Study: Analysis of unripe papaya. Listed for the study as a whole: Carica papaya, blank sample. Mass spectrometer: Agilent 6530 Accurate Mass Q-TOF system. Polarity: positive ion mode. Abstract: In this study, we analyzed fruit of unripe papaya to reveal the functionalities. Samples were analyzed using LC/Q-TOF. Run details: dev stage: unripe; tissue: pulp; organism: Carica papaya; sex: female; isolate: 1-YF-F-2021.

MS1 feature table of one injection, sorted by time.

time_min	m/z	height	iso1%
5.30	168.050	3.5e3	-
5.32	182.979	1.9e3	-
5.33	151.035	5.8e3	-
5.34	122.964	2.6e3	-
5.35	130.964	2.0e3	-
5.37	127.019	5.2e3	-
5.37	168.044	2.9e3	-
5.37	175.972	1.7e3	-
5.37	84.955	3.2e3	-
5.37	111.005	2.0e3	-
5.37	130.960	1.9e3	-
5.37	122.960	1.6e3	-
5.39	97.970	3.2e3	-
5.39	149.954	2.6e3	-
5.39	182.982	1.8e3	-
5.39	111.012	1.7e3	-
5.40	125.988	2.8e3	-
5.40	143.002	2.1e3	-
5.40	130.967	1.8e3	-
5.41	151.939	1.7e3	-
5.42	121.041	2.0e3	-
5.44	121.082	2.0e3	-
5.45	125.986	3.6e3	-
5.47	143.001	2.5e3	-
5.47	167.090	4.6e3	-
5.49	97.969	3.2e3	-
5.49	182.979	1.9e3	-
5.51	149.953	3.1e3	-
5.52	96.962	1.7e3	-
5.57	112.006	2.4e3	-
5.57	168.051	3.3e3	-
5.60	111.010	2.5e3	-
5.60	151.035	5.4e3	-
5.60	130.967	2.1e3	-
5.62	142.998	2.2e3	-
5.63	120.080	4.7e3	-
5.63	130.963	1.7e3	-
5.64	182.979	2.2e3	-
5.65	149.950	2.7e3	-
5.67	125.987	3.3e3	-
